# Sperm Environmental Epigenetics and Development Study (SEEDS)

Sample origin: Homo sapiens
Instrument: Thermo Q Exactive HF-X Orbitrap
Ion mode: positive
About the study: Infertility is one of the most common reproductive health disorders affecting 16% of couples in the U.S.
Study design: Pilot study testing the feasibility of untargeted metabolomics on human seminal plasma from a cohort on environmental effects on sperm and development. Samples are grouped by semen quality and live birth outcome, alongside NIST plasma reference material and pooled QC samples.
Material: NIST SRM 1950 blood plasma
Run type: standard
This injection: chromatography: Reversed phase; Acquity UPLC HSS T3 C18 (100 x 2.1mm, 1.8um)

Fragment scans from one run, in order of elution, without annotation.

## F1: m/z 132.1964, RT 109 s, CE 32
69.0702 (8), 86.0965 (100), 87.1000 (3)

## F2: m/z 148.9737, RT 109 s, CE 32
55.9343 (11), 65.0387 (11), 71.9292 (6), 72.9369 (6), 84.9597 (40), 93.0331 (8), 97.0071 (10), 105.9349 (32), 106.9922 (31), 111.0233 (44), 121.0280 (100), 123.9456 (7), 125.0018 (25), 139.0191 (8)

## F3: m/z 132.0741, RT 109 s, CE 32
69.0704 (7), 86.0965 (100), 87.0997 (2)

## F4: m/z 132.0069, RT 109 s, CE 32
69.0701 (9), 86.0965 (100)

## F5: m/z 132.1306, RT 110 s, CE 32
69.0701 (9), 86.0965 (100), 87.1003 (3)

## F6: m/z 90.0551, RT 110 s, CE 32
70.0655 (3), 71.9295 (10), 71.9521 (4), 72.0809 (100), 72.9372 (68), 90.0555 (3)

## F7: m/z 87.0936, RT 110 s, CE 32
53.0024 (7), 54.0060 (4), 57.0581 (7), 58.0605 (11), 58.0666 (2), 59.0497 (3), 59.0690 (4), 68.9826 (3), 69.0337 (3), 69.0701 (61), 70.0734 (100)

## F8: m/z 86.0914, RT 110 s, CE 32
53.0024 (3), 57.0577 (19), 58.0656 (6), 69.0700 (100)

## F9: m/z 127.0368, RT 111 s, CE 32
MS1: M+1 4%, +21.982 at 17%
84.0806 (19), 109.0288 (24), 112.9709 (14), 113.0187 (25), 127.0395 (100)

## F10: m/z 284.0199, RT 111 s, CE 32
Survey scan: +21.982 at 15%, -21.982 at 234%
183.9956 (11), 187.0363 (26), 187.8573 (9), 204.0628 (100), 210.1233 (8), 215.9688 (12), 251.9698 (11), 268.0007 (17), 269.9222 (8), 269.9777 (42), 284.0230 (57)

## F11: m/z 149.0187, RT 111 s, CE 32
55.9347 (4), 62.9819 (30), 71.9295 (3), 72.9371 (2), 84.9602 (6), 104.9925 (2), 105.9349 (16), 106.9921 (6), 111.0239 (7), 121.0274 (15), 123.9457 (4), 125.0025 (2), 139.0174 (2), 149.0224 (100)

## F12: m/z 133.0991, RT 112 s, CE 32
56.9425 (100), 72.9373 (50), 74.9529 (63), 78.9970 (11), 86.0965 (56), 86.9529 (44), 87.1003 (87), 88.9319 (17), 88.9686 (48), 90.9479 (39), 100.9327 (18), 102.9479 (27), 104.9636 (94), 118.9427 (59)

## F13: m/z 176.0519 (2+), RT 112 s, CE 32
56.9650 (17), 69.0337 (30), 74.9748 (12), 81.0099 (51), 87.0441 (20), 90.0151 (100), 98.9754 (14), 99.0205 (26), 115.0228 (22), 124.0282 (33), 124.9911 (49), 143.0016 (68), 161.0124 (32), 229.0383 (13)

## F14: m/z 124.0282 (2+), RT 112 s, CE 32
56.9651 (100), 69.0336 (52), 71.9520 (32), 74.9751 (11), 81.0092 (12), 90.0151 (49), 96.0421 (38), 105.9337 (16), 111.0235 (10), 112.0387 (13), 140.0331 (16), 143.0018 (93), 161.0122 (81), 179.0221 (9)

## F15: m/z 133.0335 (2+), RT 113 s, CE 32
56.9425 (97), 72.9375 (50), 74.9529 (66), 78.9974 (14), 86.0965 (26), 86.9527 (44), 87.1000 (61), 88.9322 (16), 88.9686 (56), 90.9477 (49), 100.9320 (27), 102.9480 (27), 104.9634 (100), 118.9426 (62)

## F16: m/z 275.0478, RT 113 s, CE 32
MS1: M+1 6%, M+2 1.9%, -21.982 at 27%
62.9819 (5), 149.0187 (100), 149.0389 (3), 275.0478 (2)

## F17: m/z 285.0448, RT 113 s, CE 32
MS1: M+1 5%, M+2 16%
116.9663 (20), 130.9817 (26), 142.9818 (25), 149.0189 (33), 154.9401 (12), 156.9972 (21), 166.9809 (14), 184.9925 (100), 198.9671 (22), 199.0089 (26), 211.0085 (22), 253.0196 (17), 268.9774 (26), 271.0313 (43)

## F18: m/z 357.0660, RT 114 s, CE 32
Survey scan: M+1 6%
69.0328 (4), 116.9663 (21), 142.9823 (19), 166.9827 (15), 168.9976 (8), 184.9927 (100), 208.9888 (5), 211.0081 (22), 227.0041 (19), 235.0070 (11), 253.0177 (17), 271.0293 (77), 313.0376 (13), 357.0647 (17)

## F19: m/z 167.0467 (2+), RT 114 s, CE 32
71.9296 (13), 72.9372 (13), 84.9598 (100), 90.9480 (12), 99.0035 (28), 102.9693 (13), 104.9483 (16), 105.9349 (86), 106.9637 (19), 121.0078 (19), 123.9453 (26), 139.0179 (19), 149.0201 (22), 149.9614 (58)

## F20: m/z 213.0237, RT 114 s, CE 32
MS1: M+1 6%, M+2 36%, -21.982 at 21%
70.0648 (3), 88.0759 (5), 108.9143 (2), 112.9712 (2), 126.9873 (7), 130.9821 (8), 144.9449 (2), 144.9977 (100), 159.0134 (3), 171.0133 (46), 183.9129 (3), 194.9512 (3)

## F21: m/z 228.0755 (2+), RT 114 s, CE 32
55.9345 (6), 124.0286 (6), 159.9777 (5), 165.9017 (5), 183.9124 (100), 185.9291 (7), 196.9201 (7), 201.9229 (37), 203.9382 (8), 209.9293 (7), 213.9227 (21), 219.9338 (7), 229.9197 (10), 229.9998 (22)

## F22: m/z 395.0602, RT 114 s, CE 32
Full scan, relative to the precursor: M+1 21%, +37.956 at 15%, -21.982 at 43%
149.0184 (82), 178.9619 (21), 220.9698 (58), 254.1739 (19), 264.9963 (37), 291.0125 (19), 309.0267 (100), 326.9873 (29)

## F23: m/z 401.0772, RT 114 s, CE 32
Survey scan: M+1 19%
95.8688 (7), 149.0185 (100), 149.0439 (9), 275.0450 (44)

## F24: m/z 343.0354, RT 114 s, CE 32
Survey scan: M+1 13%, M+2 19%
90.0399 (7), 129.0062 (7), 149.0187 (100), 149.0440 (10), 274.9418 (9), 275.0485 (24), 275.3062 (8), 286.1201 (7)

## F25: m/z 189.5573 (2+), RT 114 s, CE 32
56.9651 (30), 84.9598 (70), 98.9755 (9), 100.9911 (100), 101.9948 (2), 102.9703 (5), 119.0019 (7), 124.9911 (7), 128.9866 (5), 143.0016 (39), 144.0054 (2), 161.0120 (46), 170.9902 (5), 179.0229 (18)

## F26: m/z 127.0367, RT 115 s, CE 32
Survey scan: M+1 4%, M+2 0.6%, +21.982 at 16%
111.6093 (47), 112.7868 (53), 127.0380 (100)

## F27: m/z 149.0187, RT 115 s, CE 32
55.9344 (32), 58.9462 (15), 62.9818 (41), 65.0378 (15), 72.9366 (26), 78.9977 (20), 84.9596 (56), 93.0124 (28), 105.9347 (100), 106.9919 (51), 111.0231 (40), 121.0101 (24), 121.0286 (87), 123.9458 (26)

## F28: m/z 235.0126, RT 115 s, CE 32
84.9603 (37), 102.0565 (43), 130.9797 (38), 132.9592 (34), 140.9086 (44), 146.9748 (34), 148.9907 (100), 160.0608 (42), 161.0135 (28), 172.9901 (54), 191.0009 (84), 194.9458 (29), 216.9451 (37), 220.9855 (32)

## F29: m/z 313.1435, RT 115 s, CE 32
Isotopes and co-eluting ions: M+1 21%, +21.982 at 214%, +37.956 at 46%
91.0544 (83), 98.0485 (8), 149.0238 (46), 265.0197 (7), 281.0517 (22), 283.0309 (11), 299.0609 (100)

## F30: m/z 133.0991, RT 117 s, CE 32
56.9426 (8), 72.9370 (2), 74.9529 (6), 86.0965 (25), 86.9529 (4), 87.1002 (100), 88.9684 (4), 100.9321 (3), 104.9637 (6), 118.9431 (4)

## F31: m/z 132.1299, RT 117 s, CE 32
86.0964 (100)

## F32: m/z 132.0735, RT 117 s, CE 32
86.0964 (100)

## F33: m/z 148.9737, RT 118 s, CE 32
55.9346 (8), 65.0387 (10), 72.9367 (6), 78.9968 (9), 84.9598 (34), 93.0330 (8), 97.0075 (10), 105.9346 (27), 106.9919 (19), 111.0234 (44), 121.0279 (100), 123.9452 (11), 125.0032 (22), 139.0181 (10)

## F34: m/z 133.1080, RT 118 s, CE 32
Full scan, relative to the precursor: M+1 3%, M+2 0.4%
56.9426 (7), 72.9370 (3), 74.9529 (5), 86.0963 (32), 86.9525 (5), 87.1001 (100), 88.9683 (4), 100.9320 (5), 104.9633 (6), 118.9434 (4), 133.1053 (5)

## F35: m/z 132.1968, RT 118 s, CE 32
86.0964 (100)

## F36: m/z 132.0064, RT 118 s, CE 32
86.0964 (100)

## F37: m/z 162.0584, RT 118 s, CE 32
73.0107 (100), 84.9598 (32), 103.9394 (37), 115.9669 (25), 118.9547 (15), 121.9499 (14), 129.9466 (7), 130.9557 (11), 133.9426 (9), 133.9772 (19), 145.0316 (65), 145.9420 (8), 147.9570 (73), 162.0585 (8)

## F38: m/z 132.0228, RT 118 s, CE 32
86.0965 (100)

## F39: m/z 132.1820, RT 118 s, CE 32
86.0964 (100), 87.1001 (3)

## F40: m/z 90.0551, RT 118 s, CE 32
70.0654 (4), 71.9296 (10), 71.9522 (3), 72.0809 (100), 72.9372 (68), 90.0551 (3)

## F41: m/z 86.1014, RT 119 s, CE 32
52.8176 (35), 53.0026 (100), 69.0704 (88)

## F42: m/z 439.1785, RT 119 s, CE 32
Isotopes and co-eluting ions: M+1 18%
231.0313 (4), 231.0841 (100)

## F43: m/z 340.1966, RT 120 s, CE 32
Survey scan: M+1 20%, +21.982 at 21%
86.0963 (58), 121.0414 (6), 132.1021 (100)

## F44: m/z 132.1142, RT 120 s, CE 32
63.2475 (3), 86.0965 (100), 129.4931 (3)

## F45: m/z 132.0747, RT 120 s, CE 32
86.0965 (100)

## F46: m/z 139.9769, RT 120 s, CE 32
74.0964 (100), 94.0641 (3), 96.0785 (19), 112.0394 (2), 114.0890 (17), 116.9663 (2), 129.9863 (2), 130.9811 (5)

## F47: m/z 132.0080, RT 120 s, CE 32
86.0965 (100)

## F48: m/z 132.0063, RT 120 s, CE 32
86.0965 (100)

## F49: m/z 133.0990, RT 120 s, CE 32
56.9425 (44), 72.9372 (20), 74.9529 (35), 86.0965 (34), 86.9530 (28), 87.1001 (100), 88.9318 (6), 88.9688 (33), 89.9409 (4), 90.9481 (15), 100.9322 (20), 102.9481 (16), 104.9633 (35), 118.9427 (20)

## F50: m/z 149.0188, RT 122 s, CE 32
55.9349 (25), 65.0389 (12), 71.9293 (13), 72.9373 (14), 78.9970 (9), 84.9596 (42), 97.0080 (12), 105.9348 (100), 106.9921 (25), 111.0235 (34), 121.0275 (71), 123.9457 (23), 125.0023 (20), 139.0175 (11)

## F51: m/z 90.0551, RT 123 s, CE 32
70.0652 (4), 71.9294 (9), 71.9520 (3), 72.0809 (100), 72.9372 (60), 90.0550 (3)

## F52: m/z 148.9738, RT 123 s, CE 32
55.9344 (18), 62.9817 (16), 65.0385 (12), 84.9597 (65), 93.0128 (12), 97.0073 (16), 105.9349 (45), 106.9921 (38), 111.0235 (76), 121.0072 (13), 121.0276 (100), 123.9451 (18), 125.0030 (40), 139.0181 (18)

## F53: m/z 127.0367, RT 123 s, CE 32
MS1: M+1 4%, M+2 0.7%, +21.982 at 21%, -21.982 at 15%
84.0808 (20), 99.0034 (9), 109.0280 (24), 113.0183 (34), 116.9641 (8), 127.0362 (100)

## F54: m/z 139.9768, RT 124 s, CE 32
74.0965 (100), 80.9952 (2), 96.0785 (21), 112.0394 (2), 114.0892 (19), 129.9861 (4), 130.9823 (4)

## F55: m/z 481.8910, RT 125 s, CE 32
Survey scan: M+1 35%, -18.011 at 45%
52.0639 (59), 319.8060 (100), 419.8498 (91)

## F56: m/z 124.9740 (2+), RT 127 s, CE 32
78.9963 (16), 80.0499 (18), 88.9530 (37), 92.9008 (34), 97.0076 (26), 97.0284 (57), 97.0404 (19), 97.0645 (20), 97.0772 (19), 108.0444 (18), 111.0238 (100), 124.9743 (88), 128.9883 (19), 133.9800 (32)

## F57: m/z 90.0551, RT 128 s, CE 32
70.0652 (4), 71.9294 (10), 71.9520 (4), 72.0809 (100), 72.9372 (63), 90.0552 (3)

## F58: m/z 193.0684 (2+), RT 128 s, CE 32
56.0499 (22), 84.9598 (45), 88.0214 (16), 100.9909 (26), 128.9859 (27), 136.0621 (100), 146.9677 (19), 146.9962 (34), 147.0244 (11), 164.9824 (47), 165.0078 (35), 170.0652 (59), 174.9910 (32), 178.9567 (27)

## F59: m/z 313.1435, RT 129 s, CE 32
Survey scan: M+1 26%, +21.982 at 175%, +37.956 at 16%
91.0546 (69), 149.0242 (37), 265.0248 (8), 281.0519 (24), 283.0304 (10), 299.0609 (100)

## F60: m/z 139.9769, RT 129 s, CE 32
58.0652 (2), 74.0965 (100), 96.0782 (20), 112.0394 (2), 114.0887 (17), 116.9670 (2), 128.8245 (2), 130.9821 (5)

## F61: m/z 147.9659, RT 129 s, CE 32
53.9398 (36), 69.9336 (17), 84.9601 (50), 102.0909 (27), 103.9398 (100), 121.0288 (41), 121.9503 (29), 129.9468 (21), 130.0282 (35), 130.0865 (19)

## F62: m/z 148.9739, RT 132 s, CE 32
55.9347 (16), 72.9376 (12), 78.9968 (15), 84.9598 (62), 93.0128 (10), 97.0075 (18), 105.9349 (50), 106.9917 (46), 111.0238 (64), 121.0075 (13), 121.0275 (100), 123.9451 (12), 125.0022 (36), 139.0186 (16)

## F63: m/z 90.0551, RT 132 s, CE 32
70.0651 (5), 71.9295 (11), 71.9520 (4), 72.0809 (100), 72.9372 (63)

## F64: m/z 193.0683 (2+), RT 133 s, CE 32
84.9598 (100), 100.9911 (55), 128.9860 (49), 136.0622 (38), 146.9673 (48), 146.9964 (66), 147.0291 (29), 161.0116 (28), 164.9816 (69), 165.0127 (61), 165.0371 (24), 174.9913 (57), 175.0277 (60), 178.9567 (43)

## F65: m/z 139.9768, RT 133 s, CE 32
74.0965 (100), 94.0646 (2), 95.0228 (2), 96.0781 (22), 112.0398 (2), 114.0887 (15), 116.9660 (3), 129.9869 (3), 130.9820 (5)

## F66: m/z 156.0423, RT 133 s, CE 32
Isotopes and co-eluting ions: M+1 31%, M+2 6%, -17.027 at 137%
74.0963 (7), 91.9399 (8), 92.9483 (9), 110.0714 (11), 110.9570 (6), 112.0527 (7), 114.0542 (7), 128.0684 (14), 128.9869 (13), 130.0634 (11), 138.0544 (6), 138.9544 (6), 143.0016 (10), 156.0424 (100)

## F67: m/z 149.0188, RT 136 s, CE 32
55.9348 (31), 65.0388 (10), 71.9292 (19), 72.9369 (18), 78.9971 (12), 84.9596 (49), 93.0125 (9), 105.9349 (100), 106.9919 (40), 111.0232 (56), 121.0279 (75), 123.9454 (25), 125.0027 (19), 130.9426 (8)

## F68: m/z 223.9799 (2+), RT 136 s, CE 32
194.9411 (2), 208.0329 (8), 208.9564 (4), 210.0117 (3), 226.0436 (100), 228.0224 (9)

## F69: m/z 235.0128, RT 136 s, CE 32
56.9650 (8), 72.9374 (9), 84.9597 (19), 115.0064 (9), 130.9792 (100), 131.0005 (12), 146.9747 (8), 148.9900 (97), 161.0140 (10), 179.0238 (13), 189.0180 (42), 190.9685 (7), 194.9442 (13), 207.0210 (37)

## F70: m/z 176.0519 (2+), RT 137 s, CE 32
55.9347 (33), 56.9651 (18), 72.9372 (33), 81.0094 (17), 90.0151 (100), 90.9477 (27), 99.0204 (69), 130.9798 (19), 132.9955 (16), 135.9454 (14), 143.0009 (17), 147.9561 (17), 161.0121 (18), 179.0224 (24)

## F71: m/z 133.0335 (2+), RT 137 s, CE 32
56.9426 (78), 72.9374 (46), 74.9529 (54), 86.0965 (10), 86.9529 (34), 88.9322 (18), 88.9686 (45), 90.9478 (44), 100.9321 (20), 102.9481 (24), 104.9635 (100), 118.9428 (56), 122.9738 (10), 136.9535 (11)

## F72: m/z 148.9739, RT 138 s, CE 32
55.9347 (18), 71.9303 (11), 72.9368 (18), 78.9969 (19), 84.9598 (67), 93.0127 (11), 97.0085 (10), 105.9350 (45), 106.9913 (45), 111.0237 (54), 121.0091 (14), 121.0275 (100), 125.0018 (18), 139.0173 (14)

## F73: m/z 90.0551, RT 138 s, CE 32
70.0653 (4), 71.9296 (9), 71.9520 (2), 72.0809 (100), 72.9372 (49)

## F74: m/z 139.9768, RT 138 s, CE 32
53.0000 (3), 57.0855 (2), 74.0965 (100), 80.9948 (3), 89.9938 (2), 96.0785 (31), 109.0200 (2), 114.0892 (19), 129.9866 (2), 130.9817 (3)

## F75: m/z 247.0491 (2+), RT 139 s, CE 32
56.9655 (51), 70.4590 (33), 84.9596 (34), 115.0070 (65), 125.8942 (29), 143.0013 (48), 161.0123 (65), 179.0244 (100), 197.0356 (35), 214.9239 (43), 219.0553 (67), 228.9428 (38), 229.0021 (72), 266.1130 (34)

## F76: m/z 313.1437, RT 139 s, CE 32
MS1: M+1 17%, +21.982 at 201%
91.0544 (50), 149.0238 (25), 155.8076 (5), 167.8652 (6), 265.0149 (8), 281.0508 (19), 283.0336 (12), 299.0612 (100)

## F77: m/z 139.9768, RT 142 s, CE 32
58.0656 (2), 74.0965 (100), 94.0651 (2), 96.0781 (21), 96.9631 (2), 114.0896 (14), 130.9812 (3)

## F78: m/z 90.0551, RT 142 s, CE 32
70.0654 (4), 71.9294 (10), 71.9521 (3), 72.0809 (100), 72.9372 (56)

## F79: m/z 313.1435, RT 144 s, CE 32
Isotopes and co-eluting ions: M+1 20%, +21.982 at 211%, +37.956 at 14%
91.0543 (43), 100.9534 (6), 136.8847 (4), 149.0236 (22), 281.0515 (17), 283.0309 (16), 297.0450 (5), 299.0620 (100), 299.1306 (5)

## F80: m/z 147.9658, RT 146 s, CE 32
84.9598 (46), 102.0920 (26), 103.9392 (100), 106.9922 (34), 111.0234 (54), 121.0288 (29), 121.9496 (44), 125.0037 (27), 130.0289 (43), 130.0875 (27)

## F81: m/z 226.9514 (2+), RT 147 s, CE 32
90.9770 (12), 132.9023 (4), 136.9021 (3), 183.9095 (5), 192.9805 (10), 209.0216 (4), 210.9896 (17), 212.9615 (3), 228.9993 (100), 230.9940 (5), 247.0116 (8)

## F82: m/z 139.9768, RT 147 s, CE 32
70.0644 (2), 74.0965 (100), 96.0784 (21), 96.9620 (2), 112.0392 (3), 114.0892 (18), 130.9803 (2)

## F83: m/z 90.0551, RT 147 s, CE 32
70.0651 (4), 71.9294 (8), 71.9519 (3), 72.0809 (100), 72.9372 (43), 90.0551 (2)

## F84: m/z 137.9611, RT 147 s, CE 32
95.0864 (56), 110.0601 (87), 110.9239 (48), 121.0284 (100)

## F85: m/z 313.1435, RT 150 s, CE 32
91.0543 (37), 149.0237 (17), 265.0189 (4), 281.0482 (22), 283.0304 (15), 297.0461 (5), 299.0622 (100), 308.7743 (4)

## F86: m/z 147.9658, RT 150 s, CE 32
53.9395 (31), 84.9599 (52), 102.0913 (32), 103.9398 (100), 106.9926 (26), 111.0234 (56), 121.0291 (42), 121.9498 (41), 130.0280 (28)

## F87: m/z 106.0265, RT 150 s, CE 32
55.9347 (100), 57.9351 (4), 58.9430 (4), 72.9375 (10), 73.9373 (10), 73.9454 (12), 75.9450 (5), 78.9970 (5), 79.0544 (7), 87.9939 (6), 88.9324 (4), 88.9526 (29), 92.9481 (4), 97.0076 (13)

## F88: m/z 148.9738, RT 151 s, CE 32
55.9349 (14), 65.0390 (14), 78.9971 (15), 84.9597 (86), 93.0122 (16), 97.0074 (18), 105.9344 (39), 106.9921 (49), 111.0235 (91), 121.0078 (16), 121.0273 (100), 123.9454 (17), 125.0030 (44), 139.0172 (24)

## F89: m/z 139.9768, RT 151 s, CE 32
74.0964 (100), 80.0791 (2), 96.0780 (20), 112.0388 (3), 114.0889 (18), 130.9812 (3)

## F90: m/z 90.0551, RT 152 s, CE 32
70.0655 (5), 71.9294 (9), 71.9520 (3), 72.0808 (100), 72.9371 (45), 90.0551 (3)

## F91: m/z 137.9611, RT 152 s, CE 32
81.0707 (45), 91.9404 (38), 110.0591 (76), 121.0278 (100)
